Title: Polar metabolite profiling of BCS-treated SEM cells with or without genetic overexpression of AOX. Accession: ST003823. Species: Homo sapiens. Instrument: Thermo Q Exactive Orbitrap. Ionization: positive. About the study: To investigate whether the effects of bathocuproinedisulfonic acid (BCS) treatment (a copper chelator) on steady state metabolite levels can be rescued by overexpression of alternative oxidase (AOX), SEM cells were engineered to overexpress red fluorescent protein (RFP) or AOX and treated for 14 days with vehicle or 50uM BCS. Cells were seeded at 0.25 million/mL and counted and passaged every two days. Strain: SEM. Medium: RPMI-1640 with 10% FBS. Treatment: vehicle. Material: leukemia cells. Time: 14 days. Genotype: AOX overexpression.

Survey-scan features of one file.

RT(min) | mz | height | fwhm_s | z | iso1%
7.04 | 374.985 | 6.8e4 | 33 | - | -
7.04 | 162.997 | 6.5e4 | 17 | - | -
7.04 | 380.992 | 4.9e4 | 18 | - | -
7.04 | 236.997 | 4.6e4 | 17 | - | -
7.04 | 112.099 | 4.0e4 | 11 | - | -
7.07 | 165.087 | 1.8e5 | 17 | - | -
7.07 | 293.097 | 1.4e5 | 8 | - | -
7.07 | 814.927 | 1.1e5 | 9 | - | -
7.07 | 120.062 | 7.5e4 | 20 | - | -
7.07 | 246.074 | 4.8e4 | 38 | - | -
7.07 | 311.107 | 4.8e4 | 23 | - | -
7.09 | 103.039 | 2.1e5 | 18 | - | -
7.09 | 146.165 | 8.5e4 | 26 | - | -
7.09 | 120.070 | 7.1e4 | 14 | - | -
7.09 | 255.008 | 6.9e4 | 20 | - | -
7.09 | 125.107 | 3.9e4 | 17 | - | -
7.12 | 367.091 | 1.8e5 | 20 | - | -
7.12 | 124.024 | 1.7e5 | 24 | - | -
7.12 | 166.051 | 9.4e4 | 27 | - | -
7.12 | 174.997 | 9.4e4 | 20 | - | -
7.12 | 142.035 | 8.7e4 | 26 | - | -
7.12 | 222.054 | 8.2e4 | 24 | - | -
7.12 | 184.144 | 5.6e4 | 8 | - | -
7.12 | 144.102 | 4.4e4 | 36 | - | -
7.14 | 181.028 | 3.1e5 | 29 | - | -
7.14 | 140.002 | 1.9e5 | 27 | - | -
7.14 | 206.077 | 1.7e5 | 23 | - | -
7.14 | 241.079 | 1.2e5 | 8 | - | -
7.14 | 183.061 | 1.0e5 | 26 | - | -
7.14 | 177.088 | 8.8e4 | 9 | - | -
7.14 | 132.095 | 8.6e4 | 11 | - | -
7.14 | 157.133 | 7.9e4 | 21 | - | -
7.14 | 162.008 | 6.4e4 | 29 | - | -
7.14 | 309.040 | 5.7e4 | 21 | - | -
7.14 | 299.117 | 5.2e4 | 9 | - | -
7.14 | 147.091 | 4.3e4 | 11 | - | -
7.14 | 199.001 | 4.2e4 | 12 | - | -
7.14 | 180.101 | 3.9e4 | 35 | - | -
7.17 | 410.966 | 1.3e5 | 12 | - | -
7.17 | 806.933 | 7.3e4 | 12 | - | -
7.17 | 457.302 | 6.9e4 | 87 | - | -
7.17 | 722.503 | 6.4e4 | 85 | - | -
7.17 | 353.096 | 6.2e4 | 14 | - | -
7.17 | 362.042 | 4.2e4 | 15 | - | -
7.19 | 404.959 | 4.5e5 | 9 | 1 | 17
7.19 | 219.097 | 4.2e5 | 12 | - | -
7.19 | 299.083 | 2.6e5 | 13 | - | -
7.19 | 101.107 | 2.3e5 | 10 | - | -
7.19 | 287.086 | 2.2e5 | 10 | - | -
7.19 | 413.139 | 1.3e5 | 9 | - | -
7.19 | 267.108 | 9.5e4 | 7 | - | -
7.19 | 600.073 | 9.5e4 | 6 | - | -
7.19 | 433.136 | 8.5e4 | 9 | - | -
7.19 | 216.097 | 8.3e4 | 7 | - | -
7.19 | 280.089 | 7.2e4 | 7 | - | -
7.19 | 792.931 | 6.7e4 | 7 | - | -
7.19 | 168.076 | 5.9e4 | 16 | - | -
7.19 | 95.060 | 4.4e4 | 30 | - | -
7.19 | 227.102 | 4.1e4 | 12 | - | -
7.22 | 130.050 | 5.5e5 | 12 | - | -
7.22 | 182.048 | 4.5e5 | 9 | - | -
7.22 | 189.087 | 4.1e5 | 10 | - | -
7.22 | 245.076 | 3.8e5 | 10 | - | -
7.22 | 167.081 | 3.5e5 | 12 | - | -
7.22 | 259.092 | 3.1e5 | 16 | - | -
7.22 | 776.958 | 2.7e5 | 10 | 1 | 39
7.22 | 117.067 | 2.0e5 | 6 | - | -
7.22 | 158.044 | 1.9e5 | 9 | - | -
7.22 | 123.096 | 1.9e5 | 12 | - | -
7.22 | 205.118 | 1.9e5 | 10 | - | -
7.22 | 164.091 | 1.8e5 | 13 | - | -
7.22 | 130.122 | 1.6e5 | 31 | - | -
7.22 | 754.975 | 1.5e5 | 7 | - | -
7.22 | 258.107 | 1.5e5 | 9 | - | -
7.22 | 653.099 | 1.1e5 | 7 | - | -
7.22 | 171.076 | 1.0e5 | 12 | - | -
7.22 | 201.087 | 1.0e5 | 19 | - | -
7.22 | 273.071 | 8.8e4 | 12 | - | -
7.22 | 149.070 | 8.8e4 | 7 | - | -
7.22 | 317.046 | 8.2e4 | 12 | - | -
7.22 | 195.076 | 8.1e4 | 16 | - | -
7.22 | 228.097 | 8.0e4 | 7 | - | -
7.22 | 486.061 | 7.8e4 | 7 | - | -
7.22 | 173.092 | 6.7e4 | 12 | - | -
7.22 | 210.100 | 5.9e4 | 59 | - | -
7.22 | 278.073 | 5.8e4 | 6 | - | -
7.22 | 199.071 | 5.5e4 | 10 | - | -
7.22 | 258.072 | 5.1e4 | 7 | - | -
7.22 | 76.088 | 4.9e4 | 10 | - | -
7.24 | 261.143 | 4.0e5 | 10 | - | -
7.24 | 387.101 | 2.9e5 | 10 | - | -
7.24 | 346.052 | 2.8e5 | 9 | 1 | 22
7.24 | 187.107 | 2.7e5 | 10 | - | -
7.24 | 542.959 | 2.1e5 | 9 | - | -
7.24 | 274.079 | 2.1e5 | 9 | - | -
7.24 | 157.060 | 2.0e5 | 12 | - | -
7.24 | 559.994 | 1.9e5 | 9 | 1 | 24
7.24 | 297.068 | 1.8e5 | 10 | - | -
7.24 | 325.062 | 1.6e5 | 9 | - | -
7.24 | 640.030 | 1.3e5 | 9 | - | -
7.24 | 213.087 | 1.2e5 | 13 | - | -
7.24 | 558.929 | 1.1e5 | 9 | - | -
7.24 | 279.057 | 1.0e5 | 19 | - | -
7.24 | 172.060 | 1.0e5 | 12 | - | -
7.24 | 205.081 | 8.3e4 | 9 | - | -
7.24 | 244.080 | 7.3e4 | 16 | - | -
7.24 | 358.122 | 6.9e4 | 7 | - | -
7.24 | 176.128 | 6.7e4 | 19 | - | -
7.24 | 174.076 | 6.6e4 | 12 | - | -
7.24 | 126.055 | 6.3e4 | 41 | - | -
7.24 | 409.083 | 6.0e4 | 6 | - | -
7.24 | 339.025 | 5.7e4 | 6 | - | -
7.24 | 601.331 | 5.5e4 | 7 | - | -
7.24 | 158.081 | 5.0e4 | 62 | - | -
7.24 | 454.053 | 4.5e4 | 6 | - | -
7.27 | 367.003 | 5.9e5 | 9 | 1 | 14
7.27 | 160.133 | 5.6e5 | 9 | - | -
7.27 | 190.107 | 5.0e5 | 12 | - | -
7.27 | 191.102 | 3.0e5 | 10 | - | -
7.27 | 207.062 | 2.5e5 | 10 | - | -
7.27 | 276.070 | 2.3e5 | 10 | - | -
7.27 | 319.018 | 2.1e5 | 10 | - | -
7.27 | 128.034 | 2.0e5 | 10 | - | -
7.27 | 324.038 | 1.9e5 | 9 | - | -
7.27 | 433.106 | 1.6e5 | 10 | - | -
7.27 | 348.992 | 1.3e5 | 7 | - | -
7.27 | 122.079 | 1.1e5 | 15 | - | -
7.27 | 288.070 | 1.1e5 | 7 | - | -
7.27 | 141.066 | 1.0e5 | 16 | - | -
7.27 | 338.033 | 1.0e5 | 10 | - | -
7.27 | 283.079 | 9.5e4 | 10 | - | -
7.27 | 198.087 | 7.3e4 | 10 | - | -
7.27 | 455.088 | 7.2e4 | 6 | - | -
7.27 | 184.060 | 6.2e4 | 39 | - | -
7.27 | 81.044 | 6.0e4 | 27 | - | -
7.27 | 258.096 | 5.7e4 | 6 | - | -
7.27 | 308.096 | 5.7e4 | 7 | - | -
7.27 | 371.052 | 5.3e4 | 6 | - | -
7.27 | 159.112 | 5.1e4 | 68 | - | -
7.27 | 684.194 | 5.0e4 | 16 | - | -
7.27 | 156.065 | 4.9e4 | 24 | - | -
7.27 | 248.076 | 4.9e4 | 12 | - | -
7.27 | 174.112 | 4.9e4 | 36 | - | -
7.27 | 96.044 | 4.5e4 | 65 | - | -
7.27 | 152.128 | 4.3e4 | 53 | - | -
7.27 | 187.071 | 4.2e4 | 7 | - | -
7.29 | 636.035 | 3.7e5 | 7 | 1 | 27
7.29 | 116.064 | 3.1e5 | 15 | - | -
7.29 | 155.010 | 2.6e5 | 7 | - | -
7.29 | 217.117 | 2.2e5 | 13 | - | -
7.29 | 320.076 | 1.9e5 | 9 | - | -
7.29 | 168.011 | 1.9e5 | 13 | - | -
7.29 | 270.073 | 1.7e5 | 7 | - | -
7.29 | 304.065 | 1.5e5 | 16 | - | -
7.29 | 127.050 | 1.1e5 | 9 | - | -
7.29 | 202.071 | 9.4e4 | 36 | - | -
7.29 | 168.068 | 9.3e4 | 87 | - | -
7.29 | 304.149 | 8.5e4 | 7 | - | -
7.29 | 181.122 | 7.7e4 | 34 | - | -
7.29 | 392.164 | 7.5e4 | 10 | - | -
7.29 | 146.081 | 6.9e4 | 15 | - | -
7.29 | 122.120 | 6.6e4 | 12 | - | -
7.29 | 154.050 | 6.5e4 | 12 | - | -
7.29 | 302.098 | 6.3e4 | 7 | - | -
7.29 | 165.065 | 6.2e4 | 7 | - | -
7.29 | 233.174 | 5.8e4 | 110 | - | -
7.29 | 73.065 | 5.7e4 | 154 | - | -
7.29 | 288.202 | 5.6e4 | 12 | - | -
7.29 | 421.319 | 5.2e4 | 54 | - | -
7.29 | 239.065 | 4.6e4 | 9 | - | -
7.29 | 447.053 | 4.3e4 | 9 | - | -
7.32 | 294.053 | 3.7e5 | 107 | - | -
7.32 | 121.087 | 2.1e5 | 10 | - | -
7.32 | 442.097 | 1.3e5 | 13 | - | -
7.32 | 322.075 | 1.2e5 | 10 | - | -
7.32 | 152.016 | 1.2e5 | 74 | - | -
7.32 | 202.180 | 9.6e4 | 107 | - | -
7.32 | 602.993 | 9.4e4 | 9 | - | -
7.32 | 354.200 | 9.0e4 | 12 | - | -
7.32 | 131.118 | 7.8e4 | 98 | - | -
7.32 | 300.200 | 6.7e4 | 150 | - | -
7.32 | 195.137 | 6.6e4 | 79 | - | -
7.32 | 168.065 | 5.5e4 | 15 | - | -
7.32 | 175.071 | 5.4e4 | 34 | - | -
7.32 | 252.996 | 5.0e4 | 76 | - | -
7.34 | 117.067 | 5.4e5 | 12 | - | -
7.34 | 244.093 | 1.8e5 | 9 | - | -
7.34 | 157.097 | 1.4e5 | 15 | - | -
7.34 | 176.091 | 1.1e5 | 18 | - | -
7.34 | 307.112 | 1.0e5 | 19 | - | -
7.34 | 219.018 | 9.5e4 | 12 | - | -
7.34 | 231.133 | 9.3e4 | 7 | - | -
7.34 | 312.113 | 9.2e4 | 19 | - | -
7.34 | 295.210 | 8.6e4 | 160 | - | -
7.34 | 178.159 | 7.8e4 | 29 | - | -
7.34 | 291.081 | 7.5e4 | 15 | - | -
7.34 | 506.345 | 6.7e4 | 10 | - | -
7.34 | 356.120 | 6.2e4 | 7 | - | -
7.34 | 393.148 | 5.7e4 | 13 | - | -
7.34 | 139.075 | 5.4e4 | 10 | - | -
7.34 | 87.104 | 5.3e4 | 24 | - | -
7.34 | 279.179 | 5.2e4 | 33 | - | -
7.37 | 83.060 | 2.2e5 | 127 | - | -
7.37 | 174.997 | 2.0e5 | 12 | - | -
7.37 | 366.049 | 1.4e5 | 12 | - | -
7.37 | 778.507 | 1.4e5 | 15 | 1 | 39
7.37 | 481.112 | 1.3e5 | 10 | - | -
7.37 | 372.137 | 1.2e5 | 10 | - | -
7.37 | 501.388 | 1.0e5 | 16 | - | -
7.37 | 155.045 | 9.6e4 | 15 | - | -
7.37 | 235.153 | 7.3e4 | 26 | - | -
7.37 | 280.161 | 7.1e4 | 85 | - | -
7.37 | 310.174 | 7.1e4 | 16 | - | -
7.37 | 451.005 | 6.8e4 | 12 | - | -
7.37 | 424.087 | 6.1e4 | 10 | - | -
7.37 | 152.070 | 5.4e4 | 56 | - | -
7.37 | 184.112 | 4.5e4 | 45 | - | -
7.39 | 116.104 | 2.9e5 | 15 | - | -
7.39 | 327.156 | 2.0e5 | 12 | - | -
7.39 | 146.117 | 1.9e5 | 10 | - | -
7.39 | 158.092 | 1.6e5 | 13 | - | -
7.39 | 136.112 | 1.6e5 | 110 | - | -
7.39 | 194.048 | 1.3e5 | 18 | - | -
7.39 | 116.083 | 8.9e4 | 12 | - | -
7.39 | 323.107 | 8.6e4 | 19 | - | -
7.39 | 434.332 | 7.3e4 | 86 | - | -
7.39 | 359.252 | 6.8e4 | 12 | - | -
7.39 | 194.102 | 6.5e4 | 15 | - | -
7.39 | 164.143 | 6.1e4 | 29 | - | -
7.39 | 219.174 | 5.2e4 | 108 | - | -
7.41 | 116.074 | 5.5e5 | 12 | 1 | 17
7.41 | 116.076 | 3.7e5 | 15 | - | -
7.41 | 165.087 | 2.5e5 | 7 | - | -
7.41 | 293.097 | 2.4e5 | 13 | - | -
7.41 | 418.959 | 1.8e5 | 9 | - | -
7.41 | 172.133 | 1.4e5 | 119 | - | -
7.41 | 117.076 | 1.4e5 | 15 | - | -
7.41 | 229.081 | 6.4e4 | 18 | - | -
7.41 | 537.165 | 6.2e4 | 37 | - | -
7.41 | 253.179 | 5.8e4 | 15 | - | -
7.41 | 171.101 | 4.9e4 | 94 | - | -
7.44 | 296.130 | 3.1e5 | 71 | - | -
7.44 | 269.099 | 2.4e5 | 77 | - | -
7.44 | 321.127 | 1.3e5 | 18 | - | -
7.44 | 213.123 | 9.6e4 | 141 | - | -
7.44 | 157.169 | 9.1e4 | 101 | - | -
7.44 | 367.047 | 7.8e4 | 18 | - | -
7.44 | 377.164 | 7.5e4 | 34 | - | -
7.44 | 788.607 | 7.4e4 | 57 | - | -
7.44 | 344.226 | 6.9e4 | 9 | - | -
7.44 | 200.128 | 6.4e4 | 54 | - | -
7.44 | 400.241 | 6.0e4 | 13 | - | -
7.44 | 499.065 | 6.0e4 | 7 | - | -
7.44 | 438.376 | 5.6e4 | 19 | - | -
7.44 | 185.164 | 5.5e4 | 13 | - | -
7.44 | 358.366 | 5.2e4 | 48 | - | -
7.44 | 204.122 | 5.2e4 | 15 | - | -
7.44 | 133.086 | 5.1e4 | 13 | - | -
7.44 | 326.252 | 4.8e4 | 15 | - | -
7.44 | 86.096 | 4.5e4 | 9 | - | -
7.44 | 611.178 | 4.4e4 | 26 | - | -
7.44 | 276.194 | 4.3e4 | 12 | - | -
7.44 | 400.252 | 4.1e4 | 12 | - | -
7.44 | 87.044 | 4.0e4 | 7 | - | -
7.46 | 241.154 | 4.0e5 | 18 | 1 | 13
7.46 | 203.138 | 2.1e5 | 10 | - | -
7.46 | 115.039 | 1.7e5 | 18 | - | -
7.46 | 246.060 | 1.1e5 | 15 | - | -
7.46 | 123.099 | 8.2e4 | 51 | - | -
7.46 | 197.044 | 7.5e4 | 15 | - | -
7.46 | 142.122 | 7.2e4 | 157 | - | -
7.46 | 177.054 | 6.4e4 | 51 | - | -
7.46 | 236.997 | 5.9e4 | 36 | - | -
7.46 | 457.302 | 5.6e4 | 50 | - | -
7.46 | 293.173 | 4.8e4 | 36 | - | -
7.46 | 283.174 | 4.3e4 | 90 | - | -
7.49 | 285.057 | 4.4e5 | 19 | 1 | 13
7.49 | 308.132 | 1.6e5 | 16 | - | -
7.49 | 234.096 | 1.2e5 | 134 | - | -
7.49 | 222.112 | 8.5e4 | 104 | - | -
7.49 | 261.060 | 8.1e4 | 19 | - | -
7.49 | 227.054 | 6.5e4 | 18 | - | -
7.49 | 188.091 | 5.0e4 | 40 | - | -
7.49 | 180.102 | 4.6e4 | 15 | - | -
7.49 | 112.075 | 4.6e4 | 12 | - | -
7.51 | 440.102 | 1.3e5 | 18 | - | -
7.51 | 150.076 | 1.1e5 | 15 | - | -
7.51 | 301.030 | 9.7e4 | 16 | - | -
7.51 | 456.160 | 7.4e4 | 9 | - | -
7.51 | 166.086 | 5.1e4 | 44 | - | -
7.51 | 207.123 | 4.9e4 | 48 | - | -
7.54 | 189.123 | 3.2e5 | 11 | - | -
7.54 | 230.065 | 1.5e5 | 20 | - | -
7.54 | 192.116 | 1.3e5 | 12 | - | -
7.54 | 155.070 | 1.1e5 | 15 | - | -
7.54 | 182.089 | 8.7e4 | 11 | - | -
7.54 | 98.077 | 7.8e4 | 11 | - | -
7.54 | 279.092 | 7.0e4 | 71 | - | -
7.54 | 235.168 | 6.1e4 | 60 | - | -
7.54 | 145.086 | 5.9e4 | 11 | - | -
7.54 | 184.071 | 5.4e4 | 17 | - | -
7.54 | 101.069 | 4.3e4 | 11 | - | -
7.54 | 170.026 | 4.1e4 | 9 | - | -
7.56 | 173.081 | 5.0e5 | 14 | - | -
7.56 | 147.044 | 4.8e5 | 12 | - | -
7.56 | 399.143 | 4.6e5 | 12 | - | -
7.56 | 170.128 | 3.2e5 | 32 | - | -
7.56 | 389.117 | 2.6e5 | 15 | 1 | 17
7.56 | 194.112 | 1.8e5 | 12 | - | -
7.56 | 129.091 | 1.3e5 | 14 | - | -
7.56 | 118.065 | 1.2e5 | 15 | - | -
7.56 | 198.075 | 7.0e4 | 12 | - | -
7.56 | 137.059 | 6.9e4 | 14 | - | -
7.56 | 114.072 | 6.6e4 | 11 | - | -
7.56 | 453.172 | 6.6e4 | 11 | - | -
7.56 | 126.072 | 6.1e4 | 11 | - | -
7.59 | 119.049 | 5.2e5 | 12 | - | -
7.59 | 293.097 | 4.2e5 | 5 | - | -
7.59 | 144.096 | 3.9e5 | 11 | - | -
7.59 | 303.081 | 2.3e5 | 17 | - | -
7.59 | 221.112 | 2.0e5 | 6 | - | -
7.59 | 212.102 | 2.0e5 | 15 | - | -
7.59 | 192.101 | 2.0e5 | 12 | - | -
7.59 | 124.087 | 1.8e5 | 93 | - | -
7.59 | 217.081 | 1.8e5 | 15 | - | -
7.59 | 219.097 | 1.3e5 | 21 | - | -
7.59 | 229.081 | 1.2e5 | 9 | - | -
7.59 | 91.054 | 1.2e5 | 15 | - | -
7.59 | 160.096 | 1.1e5 | 44 | - | -
7.59 | 129.064 | 1.1e5 | 12 | - | -
7.59 | 182.074 | 1.0e5 | 15 | - | -
7.59 | 131.162 | 9.1e4 | 83 | - | -
7.59 | 174.076 | 9.0e4 | 15 | - | -
7.59 | 192.096 | 7.6e4 | 11 | - | -
7.59 | 184.108 | 5.7e4 | 18 | - | -
7.59 | 153.065 | 5.5e4 | 27 | - | -
7.59 | 190.101 | 5.1e4 | 8 | - | -
7.59 | 226.074 | 5.1e4 | 30 | - | -
7.59 | 186.148 | 5.0e4 | 35 | - | -
7.59 | 373.122 | 4.8e4 | 9 | - | -
7.59 | 192.038 | 4.7e4 | 12 | - | -
7.59 | 430.237 | 4.7e4 | 6 | - | -
7.59 | 328.010 | 4.4e4 | 35 | - | -
7.59 | 198.112 | 4.1e4 | 36 | - | -
7.59 | 155.081 | 4.1e4 | 17 | - | -
7.59 | 163.071 | 4.0e4 | 18 | - | -
7.61 | 165.087 | 6.1e5 | 5 | - | -
7.61 | 231.097 | 5.5e5 | 5 | - | -
7.61 | 189.086 | 2.1e5 | 14 | - | -
7.61 | 319.075 | 1.6e5 | 8 | - | -
7.61 | 171.076 | 1.4e5 | 14 | - | -
7.61 | 262.091 | 1.4e5 | 12 | - | -
7.61 | 321.091 | 1.3e5 | 11 | - | -
7.61 | 139.119 | 1.2e5 | 9 | - | -
7.61 | 183.077 | 9.2e4 | 14 | - | -
7.61 | 115.050 | 8.1e4 | 27 | - | -
7.61 | 440.940 | 7.8e4 | 27 | - | -
7.61 | 211.096 | 6.5e4 | 87 | - | -
7.61 | 304.247 | 6.3e4 | 56 | - | -
7.61 | 272.185 | 4.6e4 | 24 | - | -
7.61 | 126.091 | 4.1e4 | 12 | - | -
7.61 | 383.215 | 4.0e4 | 33 | - | -
7.64 | 201.050 | 4.4e5 | 15 | - | -
7.64 | 122.081 | 4.3e5 | 11 | - | -
7.64 | 786.156 | 1.9e5 | 11 | 1 | 32
7.64 | 177.159 | 1.6e5 | 40 | - | -
7.64 | 383.149 | 8.9e4 | 14 | - | -
7.64 | 410.008 | 7.7e4 | 12 | - | -
7.64 | 152.128 | 4.8e4 | 39 | - | -
7.64 | 156.138 | 4.1e4 | 45 | - | -
7.67 | 146.081 | 1.3e5 | 12 | - | -
7.67 | 257.026 | 1.0e5 | 18 | - | -
7.67 | 382.132 | 9.8e4 | 32 | - | -
7.67 | 223.032 | 9.3e4 | 15 | - | -
7.67 | 185.164 | 4.3e4 | 29 | - | -
7.67 | 202.118 | 4.3e4 | 20 | - | -
7.72 | 252.107 | 2.0e5 | 59 | - | -
7.72 | 229.154 | 9.7e4 | 17 | - | -
7.72 | 174.059 | 5.3e4 | 30 | - | -
7.72 | 215.175 | 5.0e4 | 8 | - | -
7.72 | 170.081 | 4.8e4 | 21 | - | -
7.74 | 327.102 | 2.1e5 | 39 | - | -
7.74 | 139.018 | 4.5e4 | 38 | - | -
7.74 | 277.200 | 4.0e4 | 26 | - | -
7.77 | 152.056 | 2.8e5 | 20 | - | -
7.77 | 164.066 | 8.8e4 | 45 | - | -
7.77 | 280.101 | 5.4e4 | 14 | - | -
7.77 | 261.143 | 4.1e4 | 15 | - | -
7.79 | 165.087 | 5.3e5 | 6 | - | -
7.79 | 249.107 | 4.6e5 | 6 | - | -
7.79 | 430.088 | 1.8e5 | 18 | 1 | 21
7.79 | 162.104 | 6.4e4 | 6 | - | -
7.79 | 187.071 | 5.6e4 | 32 | - | -
7.79 | 198.185 | 5.1e4 | 29 | - | -
7.79 | 126.055 | 4.9e4 | 30 | - | -
7.79 | 156.065 | 4.9e4 | 20 | - | -
7.79 | 166.097 | 4.6e4 | 36 | - | -
7.79 | 431.381 | 4.3e4 | 29 | - | -
7.79 | 228.122 | 3.8e4 | 26 | - | -
7.82 | 123.040 | 1.3e5 | 41 | - | -
